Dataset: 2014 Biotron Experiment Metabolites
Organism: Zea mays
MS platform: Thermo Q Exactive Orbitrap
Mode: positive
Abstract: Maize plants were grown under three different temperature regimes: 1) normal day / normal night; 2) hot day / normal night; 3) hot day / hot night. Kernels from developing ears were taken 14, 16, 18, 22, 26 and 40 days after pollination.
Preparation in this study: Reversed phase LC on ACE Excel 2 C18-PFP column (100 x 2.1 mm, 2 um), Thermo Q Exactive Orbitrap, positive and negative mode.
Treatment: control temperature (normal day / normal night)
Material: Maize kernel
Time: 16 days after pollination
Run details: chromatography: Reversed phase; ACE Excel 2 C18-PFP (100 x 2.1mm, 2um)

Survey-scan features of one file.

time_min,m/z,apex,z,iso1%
2.41,73.0292,1.5e5,-,-
2.41,217.9508,9.7e4,-,-
2.42,147.0128,1.5e6,-,-
2.42,141.0160,1.3e6,1,4
2.42,218.9585,1.0e6,1,4
2.42,198.9720,7.5e5,-,-
2.42,193.0022,7.1e5,1,4
2.42,216.9822,6.0e5,-,-
2.42,281.0250,5.8e5,1,9
2.42,190.9640,5.8e5,-,-
2.42,298.9873,5.1e5,-,-
2.42,235.9613,4.9e5,-,-
2.42,365.1058,4.6e5,-,-
2.42,307.9823,3.5e5,1,10
2.42,207.0083,2.8e5,-,-
2.42,393.0334,2.4e5,-,-
2.42,279.0294,1.4e5,-,-
2.42,254.9578,1.4e5,-,-
2.42,239.9979,1.3e5,-,-
2.42,158.5209,1.2e5,-,-
2.42,272.9679,1.1e5,-,-
2.42,197.0208,1.0e5,-,-
2.42,187.0088,9.9e4,-,-
2.43,181.0089,1.5e6,1,4
2.43,162.9979,1.1e6,1,4
2.43,120.0211,1.1e6,-,-
2.43,198.0072,6.9e5,-,-
2.43,147.5145,1.4e5,-,-
2.43,296.9896,1.4e5,-,-
2.43,179.0131,1.0e5,-,-
2.43,106.0105,9.5e4,-,-
2.43,109.0149,8.9e4,-,-
2.43,108.5131,1.2e6,-,-
2.43,213.9795,6.0e5,-,-
2.43,138.0077,5.7e5,-,-
2.43,226.9666,2.2e5,-,-
2.43,99.5079,1.0e5,-,-
2.44,215.9804,1.1e5,-,-
2.44,122.0196,3.5e5,-,-
2.44,120.5228,9.3e4,-,-
2.47,224.9679,9.7e4,-,-
2.50,122.0196,4.8e5,-,-
2.54,130.0867,3.6e5,1,7
2.58,132.0859,1.0e5,-,-
2.58,142.1649,1.5e6,1,7
2.59,114.0303,9.5e4,-,-
2.59,141.1585,1.8e5,-,-
2.59,100.0335,1.3e5,-,-
2.63,154.0840,2.2e5,-,-
2.63,133.0994,1.1e5,-,-
2.68,153.0409,1.3e5,-,-
2.70,126.0553,1.2e5,-,-
2.80,81.5212,2.0e5,-,-
2.83,81.5212,1.7e5,-,-
2.91,81.5212,1.9e5,-,-
2.92,148.0187,1.2e5,-,-
2.94,79.5203,1.2e5,-,-
2.95,70.0133,2.9e5,-,-
2.98,162.0585,2.5e5,-,-
2.99,113.0352,7.9e5,-,-
2.99,245.0769,2.9e5,1,11
2.99,267.0589,2.1e5,1,12
2.99,100.0334,1.2e5,-,-
3.00,171.5341,1.2e5,-,-
3.01,81.5212,2.0e5,-,-
3.04,81.5212,1.7e5,-,-
3.06,161.0322,1.1e5,-,-
3.06,139.0504,1.3e6,-,-
3.06,156.0424,3.7e5,-,-
3.07,121.0401,3.8e5,-,-
3.14,81.5212,1.6e5,-,-
3.15,79.5203,1.2e5,-,-
3.15,106.9926,1.6e5,-,-
3.25,81.5212,1.6e5,-,-
3.31,126.0552,1.1e5,-,-
3.38,157.0135,2.9e5,-,-
3.38,197.0056,1.1e5,-,-
3.39,139.0029,1.8e5,-,-
3.45,102.0345,5.4e5,-,-
3.45,70.0133,3.0e5,-,-
3.45,104.5239,1.8e5,-,-
3.45,81.5212,1.8e5,-,-
3.48,126.0551,1.1e5,-,-
3.53,170.9734,1.2e5,-,-
3.55,119.0497,1.9e5,-,-
3.55,226.0452,1.2e5,-,-
3.55,81.5213,1.1e5,-,-
3.56,147.0442,1.3e5,-,-
3.56,127.0756,1.2e5,-,-
3.57,100.0334,1.3e5,-,-
3.57,204.0634,8.7e5,-,-
3.57,184.0853,1.3e5,-,-
3.58,123.0446,4.2e5,-,-
3.58,266.0334,1.7e5,-,-
3.58,182.0154,9.9e4,-,-
3.58,182.1454,9.8e4,-,-
3.59,126.0552,1.2e5,-,-
3.60,81.5212,1.1e5,-,-
3.66,126.0552,9.7e4,-,-
3.69,126.0552,1.1e5,-,-
